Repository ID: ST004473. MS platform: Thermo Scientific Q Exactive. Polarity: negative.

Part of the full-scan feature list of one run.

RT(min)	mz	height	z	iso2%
4.02	135.945	4.2e4	-	-
4.02	202.072	3.7e4	-	-
4.04	217.062	4.3e5	-	-
4.04	87.009	3.6e5	-	-
4.04	173.072	2.7e5	-	-
4.04	327.077	1.7e5	-	-
4.04	97.965	1.6e5	-	-
4.04	201.103	7.2e4	-	-
4.04	131.071	7.0e4	-	-
4.04	99.008	6.7e4	-	-
4.04	144.035	6.0e4	-	-
4.04	372.304	5.5e4	-	-
4.04	99.962	5.2e4	-	-
4.04	255.197	5.0e4	-	-
4.04	189.067	4.8e4	-	-
4.04	267.197	4.6e4	-	-
4.04	117.046	4.6e4	-	-
4.04	117.983	4.4e4	-	-
4.04	170.051	4.2e4	-	-
4.06	146.061	4.3e5	-	-
4.06	254.023	3.4e5	-	-
4.06	162.020	2.5e5	-	-
4.06	93.035	2.3e5	-	-
4.06	136.040	2.2e5	-	-
4.06	158.127	2.0e5	-	-
4.06	299.260	1.9e5	-	-
4.06	149.061	1.8e5	-	-
4.06	369.069	1.5e5	-	-
4.06	165.019	1.2e5	-	-
4.06	131.038	1.1e5	-	-
4.06	289.102	1.0e5	-	-
4.06	227.166	7.7e4	-	-
4.06	279.161	6.2e4	-	-
4.06	311.223	6.1e4	-	-
4.06	212.129	6.1e4	-	-
4.06	118.066	5.4e4	-	-
4.06	168.057	4.8e4	-	-
4.06	254.071	4.7e4	-	-
4.06	120.987	3.7e4	-	-
4.09	214.072	3.8e5	-	-
4.09	219.078	3.4e5	-	-
4.09	195.089	2.8e5	-	-
4.09	116.051	2.5e5	-	-
4.09	250.049	2.3e5	-	-
4.09	255.055	2.3e5	-	-
4.09	313.095	2.0e5	-	-
4.09	156.030	1.7e5	-	-
4.09	355.985	1.7e5	-	-
4.09	271.228	1.7e5	-	-
4.09	217.043	1.6e5	-	-
4.09	229.044	1.5e5	-	-
4.09	331.480	1.5e5	-	-
4.09	233.003	1.5e5	-	-
4.09	124.040	1.5e5	-	-
4.09	196.062	1.4e5	-	-
4.09	188.035	1.4e5	-	-
4.09	154.051	1.3e5	-	-
4.09	144.111	1.3e5	-	-
4.09	165.056	1.1e5	-	-
4.09	409.093	1.1e5	-	-
4.09	127.944	1.0e5	-	-
4.09	213.150	1.0e5	-	-
4.09	279.099	9.4e4	-	-
4.09	184.062	9.4e4	-	-
4.09	170.046	9.1e4	-	-
4.09	257.052	8.1e4	-	-
4.09	155.083	7.9e4	-	-
4.09	209.046	7.6e4	-	-
4.09	128.072	7.6e4	-	-
4.09	199.134	7.3e4	-	-
4.09	231.066	7.1e4	-	-
4.09	243.028	7.0e4	-	-
4.09	161.036	6.8e4	-	-
4.09	351.218	6.6e4	-	-
4.09	184.052	6.5e4	-	-
4.09	187.134	6.1e4	-	-
4.09	122.025	5.2e4	-	-
4.09	285.208	4.3e4	-	-
4.11	248.980	4.1e5	-	-
4.11	301.983	3.8e5	-	-
4.11	329.483	3.6e5	-	-
4.11	303.980	3.5e5	-	-
4.11	123.949	3.4e5	-	-
4.11	247.120	2.9e5	-	-
4.11	328.485	2.8e5	-	-
4.11	330.482	2.7e5	-	-
4.11	250.977	2.6e5	-	-
4.11	462.990	2.6e5	-	-
4.11	356.984	2.5e5	-	-
4.11	246.983	2.5e5	-	-
4.11	199.970	2.3e5	-	-
4.11	354.986	2.0e5	-	-
4.11	165.078	1.9e5	-	-
4.11	108.920	1.8e5	-	-
4.11	283.097	1.8e5	-	-
4.11	460.993	1.7e5	-	-
4.11	106.923	1.7e5	-	-
4.11	464.987	1.7e5	-	-
4.11	299.986	1.6e5	-	-
4.11	327.486	1.5e5	-	-
4.11	305.977	1.2e5	-	-
4.11	409.987	1.1e5	-	-
4.11	766.540	1.1e5	1	-
4.11	91.967	1.0e5	-	-
4.11	183.041	9.7e4	-	-
4.11	263.115	9.6e4	-	-
4.11	252.974	9.4e4	-	-
4.11	515.993	9.3e4	-	-
4.11	137.083	8.9e4	-	-
4.11	267.091	8.6e4	-	-
4.11	358.981	8.5e4	-	-
4.11	466.984	7.8e4	-	-
4.11	185.118	7.4e4	-	-
4.11	140.035	7.1e4	-	-
4.11	517.990	6.9e4	-	-
4.11	324.136	6.6e4	-	-
4.11	110.917	5.8e4	-	-
4.11	762.509	5.5e4	-	-
4.11	411.984	5.2e4	-	-
4.11	333.112	4.4e4	-	-
4.14	71.014	2.1e5	-	-
4.14	342.080	9.5e4	-	-
4.14	844.564	5.6e4	-	-
4.14	816.532	5.1e4	-	-
4.19	193.108	7.0e4	-	-
4.19	96.977	7.0e4	-	-
4.19	250.982	6.1e4	-	-
4.19	74.962	4.1e4	-	-
4.19	156.999	3.8e4	-	-
4.21	208.935	4.2e5	-	-
4.21	76.970	1.9e5	-	-
4.21	187.051	1.7e5	-	-
4.21	210.932	1.7e5	-	-
4.21	135.895	1.3e5	-	-
4.21	312.909	1.1e5	1	44
4.21	172.958	6.2e4	-	-
4.21	154.948	5.1e4	-	-
4.21	194.906	4.5e4	-	-
4.21	74.025	4.1e4	-	-
4.21	300.968	4.0e4	-	-
4.21	232.925	3.7e4	-	-
4.24	136.892	3.5e5	-	-
4.24	179.038	2.1e5	-	-
4.24	116.004	2.0e5	-	-
4.24	92.899	4.6e4	-	-
4.24	209.934	4.1e4	-	-
4.24	165.041	3.9e4	-	-
4.26	330.919	4.3e5	1	38
4.26	258.921	2.6e5	-	-
4.26	128.999	1.6e5	-	-
4.26	95.980	9.9e4	-	-
4.26	329.923	9.5e4	-	-
4.26	152.884	8.8e4	-	-
4.26	257.925	6.4e4	-	-
4.26	236.033	4.2e4	-	-
4.26	223.029	3.9e4	-	-
4.26	254.939	3.9e4	-	-
4.26	278.975	3.8e4	-	-
4.29	181.062	3.3e5	-	-
4.29	173.004	1.9e5	-	-
4.29	224.008	1.5e5	-	-
4.29	118.001	1.4e5	-	-
4.29	216.078	1.4e5	-	-
4.29	276.932	1.3e5	-	-
4.29	252.942	1.1e5	-	-
4.29	276.978	1.0e5	-	-
4.29	169.007	1.0e5	-	-
4.29	252.055	9.1e4	-	-
4.29	150.887	8.4e4	-	-
4.29	132.900	6.0e4	-	-
4.29	220.971	4.4e4	-	-
4.29	137.892	4.4e4	-	-
4.29	222.991	3.8e4	-	-
4.29	235.006	3.8e4	-	-
4.29	259.921	3.8e4	-	-
4.29	99.009	3.7e4	-	-
4.31	98.967	2.7e5	-	-
4.31	108.902	1.5e5	-	-
4.31	130.996	1.1e5	-	-
4.31	171.004	1.0e5	-	-
4.31	110.899	9.8e4	-	-
4.31	174.964	6.1e4	-	-
4.31	166.984	4.5e4	-	-
4.33	200.932	1.1e5	-	-
4.33	78.986	4.5e4	-	-
4.33	92.957	4.4e4	-	-
4.36	222.011	1.1e5	-	-
4.36	80.965	9.4e4	-	-
4.36	202.929	5.7e4	-	-
4.41	198.935	8.6e4	-	-
4.41	158.127	6.6e4	-	-
4.46	91.030	5.3e4	-	-
4.46	107.036	4.2e4	-	-
4.46	120.057	3.9e4	-	-
4.48	172.088	1.6e5	-	-
4.48	226.005	6.8e4	-	-
4.53	124.052	2.3e5	-	-
4.53	182.003	5.0e4	-	-
4.53	118.970	4.0e4	-	-
4.55	148.040	3.6e5	-	-
